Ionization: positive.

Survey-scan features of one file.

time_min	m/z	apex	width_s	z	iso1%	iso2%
3.48	229.139	5.8e3	2	-	-	-
3.49	692.332	2.1e4	2	2	67	-
3.49	614.324	1.8e4	2	2	61	-
3.49	799.377	1.4e4	2	2	81	-
3.49	474.543	6.9e3	2	3	72	-
3.49	545.905	6.2e3	2	-	-	-
3.50	156.041	9.4e3	297	-	-	-
3.50	331.208	1.1e4	4	1	16	-
3.52	298.042	4.6e4	1	-	-	-
3.52	198.939	1.7e4	2	-	-	-
3.52	188.917	1.1e4	2	-	-	-
3.52	318.873	9.3e3	2	-	-	-
3.52	273.955	7.4e3	4	-	-	-
3.52	770.921	8.2e3	2	2	95	-
3.52	733.791	6.2e3	2	-	-	-
3.53	622.925	2.2e4	2	-	-	-
3.53	623.121	1.8e4	3	-	-	-
3.53	622.721	1.3e4	2	-	-	-
3.53	778.397	1.1e4	2	-	-	-
3.53	778.910	6.4e3	3	-	-	-
3.53	623.522	5.9e3	3	-	-	-
3.54	778.147	7.3e3	3	2	153	-
3.54	622.919	1.7e4	3	-	-	-
3.54	193.130	1.0e4	2	-	-	-
3.55	340.828	2.5e4	2	3	53	-
3.55	570.758	1.9e4	2	2	53	-
3.55	543.779	9.4e3	2	2	61	-
3.55	544.028	9.1e3	2	-	-	-
3.55	491.766	8.7e3	2	2	67	-
3.55	380.844	6.5e3	2	3	67	-
3.55	562.776	5.8e3	2	2	62	-
3.55	678.571	2.2e4	2	-	-	-
3.55	678.774	2.0e4	2	-	-	-
3.55	679.168	8.5e3	3	-	-	-
3.55	686.363	5.9e3	2	-	-	-
3.56	847.962	1.8e4	2	2	72	-
3.56	689.877	1.5e4	2	2	52	-
3.56	678.976	1.4e4	3	-	-	-
3.56	678.370	1.3e4	2	1	37	-
3.56	847.713	1.0e4	2	2	167	-
3.56	679.178	9.0e3	3	-	-	-
3.56	686.160	7.2e3	1	-	-	-
3.56	689.624	1.0e4	2	2	130	-
3.56	617.806	7.8e3	2	-	-	-
3.57	779.403	4.6e4	2	3	131	-
3.57	877.953	1.4e4	2	2	91	-
3.57	594.290	1.4e4	2	2	88	-
3.57	792.048	9.2e3	2	3	130	-
3.57	594.546	1.4e4	3	2	40	-
3.57	792.712	7.0e3	2	-	-	-
3.59	476.336	1.3e4	2	-	-	-
3.59	715.060	1.1e4	3	1	35	-
3.59	697.852	1.0e4	3	2	111	-
3.59	640.979	9.3e3	2	3	108	-
3.59	279.089	8.6e3	4	1	24	-
3.59	461.227	8.2e3	2	-	-	-
3.59	930.463	7.9e3	2	-	-	-
3.59	715.727	7.5e3	2	-	-	-
3.60	698.101	1.4e4	2	2	57	-
3.60	715.382	1.2e4	2	-	-	-
3.60	270.185	1.0e4	2	-	-	-
3.60	236.164	6.2e3	3	-	-	-
3.60	930.803	5.8e3	2	-	-	-
3.60	177.951	5.7e3	12	-	-	-
3.60	695.881	2.8e4	2	2	74	-
3.60	476.906	1.5e4	2	3	78	-
3.60	706.869	1.2e4	2	-	-	-
3.60	714.855	1.1e4	2	1	34	-
3.60	613.340	8.6e3	2	2	59	-
3.61	607.551	1.6e4	2	-	-	-
3.61	607.301	1.2e4	3	2	104	-
3.61	809.400	7.2e3	3	3	121	-
3.62	149.058	1.5e4	3	1	12	-
3.62	199.129	6.0e3	1	-	-	-
3.63	656.060	3.7e4	2	2	40	-
3.63	525.052	2.8e4	2	-	-	-
3.63	655.811	2.3e4	2	2	121	-
3.63	525.253	2.1e4	2	-	-	-
3.63	524.851	1.8e4	2	1	14	-
3.63	525.454	1.3e4	2	-	-	-
3.63	874.076	1.1e4	3	3	147	-
3.63	665.550	8.1e3	2	-	-	-
3.63	652.070	7.0e3	2	-	-	-
3.63	517.457	5.9e3	2	-	-	-
3.63	525.654	5.8e3	2	-	-	-
3.63	874.405	1.4e4	3	3	95	-
3.63	279.089	9.0e3	2	-	-	-
3.63	868.751	6.3e3	2	3	170	-
3.64	736.397	2.4e4	2	2	53	-
3.64	736.650	1.9e4	2	-	-	-
3.64	736.149	1.2e4	2	-	-	-
3.64	786.423	8.8e3	2	3	100	-
3.64	788.937	1.2e4	2	-	-	-
3.65	788.927	1.2e4	2	-	-	-
3.65	789.179	1.2e4	2	-	-	-
3.65	788.688	6.8e3	2	1	50	-
3.66	301.117	6.3e3	2	-	-	-
3.68	884.681	2.6e4	2	-	-	-
3.68	737.731	1.7e4	3	-	-	-
3.68	711.396	1.3e4	2	2	84	-
3.68	737.397	3.2e4	2	-	-	-
3.68	884.878	2.5e4	3	-	-	-
3.68	884.481	2.2e4	2	1	20	-
3.68	737.232	2.2e4	2	3	116	-
3.68	737.742	1.5e4	2	-	-	-
3.68	885.080	1.5e4	3	-	-	-
3.68	884.278	9.7e3	2	1	85	-
3.68	743.564	6.8e3	2	3	83	-
3.68	562.517	6.5e3	2	-	-	-
3.68	743.724	6.0e3	2	-	-	-
3.69	255.942	1.3e4	28	-	-	-
3.69	562.265	5.9e3	2	2	77	-
3.69	887.439	5.8e3	3	3	148	-
3.71	726.645	7.0e3	2	2	58	-
3.72	231.904	6.5e3	3	-	-	-
3.72	857.458	3.2e4	2	3	161	-
3.72	653.088	1.7e4	2	-	-	-
3.72	643.604	1.3e4	2	-	-	-
3.72	652.836	1.1e4	2	2	108	-
3.72	241.156	1.0e4	3	-	-	-
3.72	643.350	8.3e3	2	2	111	-
3.72	653.588	5.9e3	2	-	-	-
3.73	128.061	4.3e4	3	1	13	-
3.73	147.079	2.4e4	3	1	10	-
3.73	173.094	1.4e4	3	1	13	-
3.73	141.069	1.1e4	2	-	-	-
3.73	165.068	1.0e4	2	-	-	-
3.73	159.080	9.9e3	3	-	-	-
3.73	818.781	7.4e3	2	3	134	-
3.73	272.669	2.9e4	1	-	-	-
3.73	115.053	2.5e4	3	-	-	-
3.73	274.371	2.4e4	2	-	-	-
3.73	152.061	6.5e3	3	-	-	-
3.74	337.226	2.1e4	2	1	21	-
3.74	458.325	1.2e4	2	1	28	-
3.75	500.206	1.1e4	2	1	28	-
3.76	490.294	1.8e4	2	1	32	-
3.76	740.035	1.2e4	2	3	113	-
3.76	342.136	1.1e4	2	1	23	-
3.76	837.249	7.2e3	3	-	-	-
3.76	326.084	6.3e3	2	-	-	-
3.76	809.728	9.4e3	2	3	134	-
3.76	837.452	8.5e3	3	-	-	-
3.76	837.653	6.4e3	2	-	-	-
3.77	773.166	1.0e4	2	-	-	-
3.77	853.458	8.6e3	2	-	-	-
3.77	788.920	7.4e3	3	3	78	-
3.77	853.262	6.4e3	2	-	-	-
3.77	921.474	6.1e3	2	1	44	-
3.77	761.749	4.8e4	2	3	104	-
3.77	914.293	4.6e4	2	-	-	-
3.77	913.895	4.0e4	2	1	20	-
3.77	762.248	3.8e4	2	-	-	-
3.77	914.497	3.0e4	3	-	-	-
3.77	761.583	2.3e4	3	1	54	-
3.77	914.697	1.8e4	3	-	-	-
3.77	913.691	1.5e4	2	-	-	-
3.77	768.238	1.3e4	2	-	-	-
3.77	197.170	1.1e4	3	-	-	-
3.77	921.683	1.0e4	2	-	-	-
3.77	921.880	9.7e3	2	-	-	-
3.77	768.073	9.4e3	3	3	132	-
3.77	525.047	8.3e3	3	-	-	-
3.77	768.571	8.0e3	2	-	-	-
3.77	946.505	7.6e3	2	-	-	-
3.77	921.484	7.5e3	2	1	36	-
3.77	922.081	7.3e3	3	-	-	-
3.77	772.915	6.7e3	2	2	128	-
3.77	853.667	6.2e3	2	-	-	-
3.77	765.582	5.9e3	2	-	-	-
3.77	788.753	5.9e3	2	3	116	-
3.78	861.755	3.9e4	2	3	141	-
3.78	646.825	3.5e4	2	2	50	-
3.78	646.566	2.5e4	2	2	114	-
3.78	656.311	1.9e4	3	2	43	-
3.78	656.059	1.2e4	3	2	117	-
3.78	525.249	1.1e4	3	-	-	-
3.78	279.092	9.1e3	6	-	-	-
3.78	525.448	8.6e3	3	-	-	-
3.78	647.568	7.1e3	3	-	-	-
3.78	874.404	7.0e3	3	3	181	-
3.78	929.489	7.9e3	2	-	-	-
3.78	467.216	6.7e3	2	-	-	-
3.79	385.145	2.4e4	2	1	15	-
3.80	818.727	1.1e4	3	3	137	-
3.80	461.148	6.9e3	2	-	-	-
3.81	459.215	2.1e4	3	1	28	-
3.82	483.769	2.2e4	2	2	52	-
3.82	844.250	1.1e4	2	-	-	-
3.82	844.453	8.7e3	3	-	-	-
3.82	165.045	6.5e3	31	-	-	-
3.83	871.972	9.6e3	2	2	76	-
3.83	844.049	9.4e3	2	-	-	-
3.83	272.933	8.8e3	39	-	-	-
3.83	871.724	6.0e3	2	2	171	-
3.83	733.014	7.7e3	3	3	136	-
3.85	785.045	1.8e4	3	3	129	-
3.85	361.199	1.1e4	2	1	27	-
3.85	598.777	7.1e3	3	-	-	-
3.85	867.271	6.6e3	3	-	-	-
